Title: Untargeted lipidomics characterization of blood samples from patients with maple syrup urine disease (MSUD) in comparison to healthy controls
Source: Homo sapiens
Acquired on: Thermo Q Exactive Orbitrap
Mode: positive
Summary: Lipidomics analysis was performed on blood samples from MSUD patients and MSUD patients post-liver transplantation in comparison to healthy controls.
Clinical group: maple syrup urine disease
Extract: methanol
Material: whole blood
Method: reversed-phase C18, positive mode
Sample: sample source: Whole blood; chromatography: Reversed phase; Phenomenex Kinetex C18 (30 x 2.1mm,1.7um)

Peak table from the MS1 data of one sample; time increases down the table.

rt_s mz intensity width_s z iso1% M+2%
113 678.470 1.9e5 5 - - -
113 190.126 1.7e5 17 - - -
113 538.387 1.2e5 5 - - -
113 282.279 9.8e4 7 - - -
113 377.211 5.8e4 14 - - -
113 232.173 5.6e4 13 - - -
113 526.395 5.3e4 8 2 66 -
113 504.381 5.2e4 7 2 82 -
113 479.335 3.1e4 16 - - -
113 255.159 2.3e4 101 - - -
113 270.279 1.9e4 12 - - -
113 185.117 1.9e4 27 - - -
115 860.528 2.0e5 12 1 54 -
115 564.366 1.8e5 5 - - -
115 369.352 1.6e5 5 - - -
115 862.542 1.2e5 9 1 44 -
115 435.264 9.1e4 21 1 25 -
115 554.462 6.6e4 7 - - -
115 830.517 6.2e4 18 1 45 -
115 946.703 5.6e4 8 1 61 -
115 482.369 4.5e4 7 - - -
115 832.633 3.2e4 5 - - -
116 902.677 9.7e4 9 1 44 -
116 554.176 8.5e4 8 1 49 -
116 510.436 6.0e4 8 - - -
116 858.511 5.3e4 16 1 53 -
116 744.583 4.2e4 8 - - -
116 788.607 3.3e4 8 - - -
116 636.423 2.0e4 7 - - -
117 858.650 1.3e5 9 1 58 21
117 478.332 9.4e4 14 - - -
117 349.237 7.8e4 14 - - -
117 700.556 4.3e4 8 - - -
117 715.538 3.9e4 5 - - -
117 812.506 3.7e4 22 - - -
117 887.547 3.0e4 12 - - -
119 814.624 1.8e5 8 1 51 13
119 832.568 1.5e5 9 1 48 -
119 888.559 8.0e4 11 1 51 -
119 656.530 5.3e4 9 - - -
119 614.535 5.2e4 7 - - -
119 828.537 4.9e4 9 1 60 -
119 281.247 2.9e4 8 - - -
119 832.240 2.4e4 103 - - -
119 199.169 1.5e4 8 - - -
120 592.397 1.9e5 5 1 28 -
120 788.506 1.5e5 11 1 47 -
120 422.384 4.0e4 7 - - -
120 213.148 3.4e4 127 - - -
120 263.134 2.6e4 110 - - -
120 180.102 2.0e4 92 - - -
120 283.175 2.0e4 11 - - -
120 241.216 1.9e4 7 - - -
120 699.255 1.7e4 12 - - -
120 261.155 1.7e4 18 - - -
121 820.533 1.7e5 5 1 48 -
121 814.521 1.0e5 20 1 52 -
121 568.478 6.9e4 7 - - -
121 612.503 5.3e4 8 - - -
121 842.517 4.1e4 17 1 59 -
121 417.336 2.9e4 7 - - -
121 703.475 2.8e4 5 - - -
121 222.114 2.7e4 118 - - -
121 772.273 2.3e4 26 3 132 -
121 263.237 2.3e4 16 - - -
121 833.240 2.3e4 64 - - -
121 840.536 2.2e4 14 - - -
121 1055.296 2.2e4 79 - - -
122 654.331 1.9e5 5 - - -
122 831.556 1.0e5 16 - - -
122 724.410 9.1e4 5 - - -
122 328.321 7.7e4 7 - - -
122 874.580 6.5e4 9 1 61 -
122 868.534 4.1e4 9 1 55 -
122 659.449 3.3e4 8 - - -
122 857.572 2.1e4 13 - - -
122 433.005 2.0e4 18 - - -
124 695.358 2.0e5 7 - - -
124 385.235 1.9e5 7 1 24 -
124 444.380 1.2e5 5 - - -
124 401.208 8.1e4 8 - - -
124 421.306 7.7e4 8 - - -
124 870.548 6.6e4 12 - - -
124 524.452 6.2e4 8 - - -
124 834.583 5.7e4 7 - - -
124 408.310 3.5e4 9 - - -
124 786.491 3.1e4 16 - - -
124 615.423 2.8e4 5 - - -
124 385.331 2.7e4 7 - - -
124 244.191 2.6e4 5 - - -
124 619.491 2.5e4 7 - - -
124 225.160 2.0e4 14 - - -
124 302.305 1.7e4 8 - - -
124 981.278 1.7e4 16 - - -
124 521.396 1.7e4 9 - - -
125 306.277 1.0e5 5 - - -
125 277.175 9.0e4 117 - - -
125 140.068 7.8e4 5 - - -
125 473.265 6.0e4 33 - - -
125 215.125 5.8e4 79 - - -
125 407.313 5.4e4 5 - - -
125 480.426 5.2e4 8 - - -
125 341.268 4.2e4 8 - - -
125 445.233 3.5e4 12 - - -
125 842.552 3.3e4 20 - - -
125 422.326 3.3e4 11 - - -
125 186.112 3.2e4 86 - - -
125 290.269 2.4e4 10 - - -
125 290.159 2.4e4 13 - - -
125 184.189 2.3e4 65 - - -
125 265.143 2.1e4 14 - - -
125 301.141 2.0e4 7 - - -
125 261.110 2.0e4 12 - - -
125 228.159 1.9e4 12 - - -
125 227.224 1.9e4 8 - - -
126 340.394 1.9e5 7 - - -
126 832.532 8.2e4 9 - - -
126 571.397 2.9e4 5 - - -
126 538.163 2.3e4 25 - - -
128 748.512 1.7e5 7 1 45 -
128 409.183 1.6e5 8 - - -
128 496.288 6.9e4 7 - - -
128 770.496 6.5e4 11 - - -
128 467.237 5.7e4 5 - - -
128 377.268 5.5e4 9 - - -
128 436.400 4.6e4 7 - - -
128 511.397 4.0e4 10 - - -
128 808.511 3.5e4 8 - - -
128 797.515 3.3e4 12 - - -
128 199.133 1.9e4 21 - - -
129 385.346 1.2e5 4 - - -
129 628.194 1.1e5 5 - - -
129 859.588 5.8e4 14 - - -
129 381.298 5.7e4 5 - - -
129 527.371 3.5e4 5 - - -
129 445.388 3.3e4 7 - - -
129 392.373 3.3e4 5 - - -
129 687.459 3.0e4 5 - - -
129 137.107 1.6e4 17 - - -
129 288.180 1.6e4 12 - - -
130 774.527 2.0e5 9 1 47 -
130 462.415 1.9e5 10 1 31 -
130 872.563 6.9e4 13 1 58 -
130 772.613 6.1e4 5 - - -
130 860.599 5.6e4 12 1 49 -
130 467.371 5.3e4 9 - - -
130 532.494 4.1e4 5 - - -
130 483.344 3.3e4 7 - - -
130 486.371 2.9e4 7 - - -
130 199.999 2.1e4 12 - - -
130 162.076 1.8e4 46 - - -
132 816.536 1.9e5 17 1 48 25
132 932.525 1.3e5 5 - - -
132 728.587 6.3e4 5 - - -
132 804.573 5.6e4 7 - - -
132 856.569 4.8e4 23 - - -
132 844.568 3.8e4 10 - - -
133 772.511 1.4e5 17 1 46 -
133 418.389 1.2e5 8 - - -
133 786.527 8.1e4 8 - - -
133 399.346 7.9e4 8 - - -
133 331.209 5.0e4 56 - - -
133 401.362 4.8e4 8 - - -
133 421.329 3.2e4 10 - - -
133 125.107 3.1e4 88 - - -
133 855.555 3.1e4 9 - - -
133 218.107 2.9e4 72 - - -
134 982.540 1.3e5 5 1 47 -
134 826.520 1.3e5 5 - - -
134 858.584 1.1e5 14 - - -
134 640.535 9.9e4 5 - - -
134 423.345 8.0e4 8 - - -
134 802.521 7.1e4 6 - - -
134 684.563 6.9e4 6 - - -
134 852.538 6.9e4 10 - - -
134 399.326 5.8e4 6 - - -
134 824.541 3.3e4 13 - - -
136 798.527 2.0e5 13 1 39 -
136 221.110 1.8e5 186 - - -
136 819.516 1.8e5 4 1 39 -
136 454.292 1.5e5 6 1 39 -
136 261.148 9.2e4 5 1 30 -
136 139.039 8.7e4 6 - - -
136 374.362 6.8e4 5 - - -
136 190.050 6.6e4 5 - - -
136 837.545 6.5e4 9 - - -
136 171.102 5.7e4 80 - - -
136 357.336 4.7e4 6 - - -
136 321.205 3.7e4 5 - - -
136 138.128 3.5e4 60 - - -
136 150.128 3.4e4 125 - - -
136 172.133 3.3e4 106 - - -
136 490.389 3.3e4 9 - - -
136 259.151 3.3e4 62 - - -
136 205.086 3.2e4 101 - - -
136 255.232 3.0e4 96 - - -
136 822.524 2.9e4 12 - - -
136 289.162 2.2e4 31 - - -
136 223.169 2.2e4 10 - - -
137 273.167 2.0e5 77 - - -
137 463.377 1.7e5 5 - - -
137 778.618 1.4e5 4 - - -
137 596.508 1.1e5 5 - - -
137 147.065 9.5e4 5 - - -
137 189.112 8.8e4 5 - - -
137 840.572 8.7e4 12 1 62 -
137 828.535 8.4e4 15 - - -
137 260.117 7.6e4 63 - - -
137 778.504 4.4e4 6 - - -
137 181.170 3.7e4 60 - - -
137 139.095 3.2e4 109 - - -
137 196.133 3.1e4 83 - - -
137 170.117 2.8e4 112 - - -
137 158.173 2.7e4 34 - - -
137 271.227 2.6e4 55 - - -
137 760.222 2.6e4 82 - - -
137 198.149 2.5e4 90 - - -
137 286.238 2.2e4 109 - - -
138 763.604 2.1e5 5 - - -
138 231.159 1.5e5 6 - - -
138 129.055 1.1e5 5 - - -
138 552.483 1.1e5 4 - - -
138 456.404 9.0e4 5 - - -
138 261.131 7.8e4 39 - - -
138 756.554 7.0e4 8 - - -
138 826.556 6.0e4 13 - - -
138 241.179 4.2e4 6 - - -
138 823.567 3.7e4 5 - - -
138 413.362 3.7e4 6 - - -
138 402.357 3.3e4 17 - - -
138 878.640 2.6e4 14 - - -
138 1054.295 2.4e4 13 - - -
138 297.082 2.4e4 29 - - -
139 478.177 1.5e5 5 - - -
139 508.457 1.2e5 6 - - -
139 838.557 1.0e5 8 1 56 -
139 854.552 7.4e4 14 - - -
139 776.541 5.9e4 5 - - -
139 657.234 5.8e4 6 - - -
141 842.589 1.1e5 12 1 53 -
141 841.641 8.4e4 6 - - -
141 828.572 5.3e4 15 - - -
141 829.541 3.0e4 10 - - -
142 796.517 2.0e5 8 - - -
142 627.533 1.5e5 5 - - -
142 967.528 1.4e5 5 - - -
142 312.325 9.7e4 5 - - -
142 464.431 9.4e4 8 - - -
142 758.531 9.0e4 20 - - -
142 463.353 6.8e4 9 - - -
142 754.501 5.4e4 8 - - -
143 132.138 1.7e5 57 - - -
143 756.516 1.6e5 9 1 47 -
143 960.555 1.4e5 5 - - -
143 309.227 8.7e4 95 - - -
143 269.186 8.6e4 56 - - -
143 730.500 8.4e4 8 - - -
143 198.185 8.3e4 83 - - -
143 425.446 7.0e4 5 - - -
143 169.086 7.0e4 137 - - -
143 830.494 5.8e4 5 - - -
143 152.107 5.6e4 82 - - -
143 844.603 5.5e4 8 - - -
143 212.201 5.2e4 79 - - -
143 207.159 5.0e4 137 - - -
143 261.180 4.2e4 75 - - -
143 156.149 4.0e4 55 - - -
143 354.276 3.8e4 79 - - -
143 213.160 3.8e4 60 - - -
143 209.201 3.3e4 40 - - -
143 197.165 3.1e4 51 - - -
143 246.170 3.1e4 119 - - -
143 182.190 3.0e4 49 - - -
143 366.336 2.9e4 15 - - -
143 344.227 2.7e4 38 - - -
143 237.185 2.7e4 8 - - -
143 170.173 2.7e4 57 - - -
143 188.128 2.6e4 99 - - -
145 780.520 1.7e5 6 - - -
145 782.531 1.3e5 18 1 42 -
145 293.174 4.3e4 8 - - -
145 316.212 2.5e4 82 - - -
146 167.154 2.1e5 57 1 13 -
146 427.378 7.8e4 8 - - -
146 900.558 7.0e4 5 - - -
146 831.572 5.8e4 5 - - -
146 987.570 5.5e4 6 - - -
146 810.563 4.1e4 8 - - -
146 253.191 3.0e4 30 - - -
146 227.128 2.6e4 125 - - -
146 225.159 2.2e4 8 - - -
146 501.408 2.2e4 18 - - -
147 688.490 2.0e5 5 - - -
147 699.543 1.9e5 5 1 44 -
147 538.482 1.9e5 4 - - -
147 154.142 1.3e5 68 - - -
147 734.531 1.1e5 8 1 32 -
147 504.404 9.8e4 6 - - -
147 762.507 8.8e4 4 - - -
147 275.164 6.6e4 9 - - -
147 225.196 5.2e4 74 - - -
148 371.101 1.6e5 8 - - -
148 732.516 1.0e5 12 1 43 -
148 256.184 7.5e4 58 - - -
148 463.377 5.0e4 5 - - -
148 799.631 5.0e4 8 - - -
148 399.346 4.9e4 11 - - -
148 314.284 4.9e4 5 - - -
148 674.231 4.0e4 11 - - -
148 335.221 3.5e4 8 - - -
150 824.577 1.3e5 8 - - -
150 752.520 1.3e5 4 - - -
150 251.185 1.1e5 127 - - -
150 239.149 7.6e4 93 - - -
150 790.588 7.3e4 28 - - -
150 227.200 4.9e4 116 - - -
150 163.075 4.7e4 107 - - -
150 734.251 4.6e4 6 - - -
150 342.336 4.3e4 24 - - -
151 491.383 1.4e5 6 - - -
151 284.972 6.5e4 55 - - -
151 828.607 6.0e4 10 - - -
151 726.505 4.1e4 8 - - -
151 183.102 3.9e4 119 - - -
151 327.078 3.5e4 93 - - -
152 824.542 2.0e5 5 - - -
152 803.659 8.3e4 6 - - -
152 343.295 6.5e4 18 - - -
152 537.165 5.4e4 31 1 56 -
152 722.509 5.0e4 10 - - -
152 419.351 4.8e4 10 - - -
152 448.978 4.0e4 35 - - -
152 530.981 3.3e4 10 - - -
154 695.461 2.1e5 6 - - -
154 796.546 1.7e5 8 - - -
154 219.174 1.7e5 6 - - -
154 765.531 1.4e5 5 - - -
154 928.589 7.7e4 6 - - -
154 791.590 3.5e4 11 - - -
154 153.091 3.5e4 96 - - -
154 698.254 3.4e4 74 - - -
154 256.175 3.0e4 88 - - -
155 772.548 1.6e5 6 - - -
155 651.533 1.3e5 4 - - -
155 804.606 1.1e5 14 1 68 -
155 659.512 8.9e4 9 - - -
155 850.556 6.5e4 5 - - -
155 786.599 4.3e4 11 - - -
155 420.331 3.9e4 13 - - -
155 239.128 3.0e4 123 - - -
156 930.605 1.7e5 5 - - -
156 341.304 1.2e5 9 - - -
156 329.005 9.5e4 123 - - -
156 700.495 6.9e4 9 - - -
156 264.145 4.5e4 83 - - -
157 828.565 1.0e5 5 - - -
157 240.232 4.4e4 28 - - -
157 211.133 3.9e4 112 - - -
159 155.154 1.9e5 80 - - -
159 425.362 1.4e5 8 - - -
159 852.573 1.1e5 5 - - -
159 734.573 9.8e4 6 - - -
159 820.546 6.4e4 6 - - -
159 137.096 3.9e4 43 - - -
159 184.189 3.7e4 22 - - -
160 822.561 1.9e5 8 1 59 -
160 461.361 1.7e5 11 1 34 -
160 144.138 3.8e4 31 - - -
161 932.617 1.2e5 8 - - -
161 520.507 1.0e5 8 - - -
164 229.143 3.7e4 23 - - -
165 184.077 1.2e5 12 - - -
166 1475.147 2.0e5 10 - - -
166 138.127 5.2e4 11 - - -
167 196.143 2.1e5 5 - - -
167 728.554 1.8e5 9 - - -
167 867.647 1.1e5 11 - - -
171 844.607 1.4e5 7 - - -
171 153.091 4.9e4 10 - - -
174 415.211 7.7e4 15 - - -
174 420.331 5.9e4 9 - - -
175 778.644 1.3e5 6 - - -
175 172.152 6.8e4 12 - - -
176 803.574 1.7e5 5 - - -
179 612.543 1.9e5 9 - - -
179 188.137 1.9e5 5 - - -
179 226.120 1.7e5 14 - - -
179 170.096 1.7e5 118 - - -
179 361.273 1.7e5 10 - - -
179 843.705 1.5e5 9 - - -
179 373.322 8.1e4 47 - - -
179 168.174 7.1e4 21 - - -
182 830.605 1.8e5 5 - - -
182 617.179 1.2e5 39 - - -
182 148.872 1.1e5 7 - - -
185 203.920 1.0e5 6 - - -
185 337.273 7.4e4 11 - - -
185 506.441 7.4e4 38 - - -
186 439.382 6.1e4 65 - - -
187 149.023 1.9e5 24 - - -
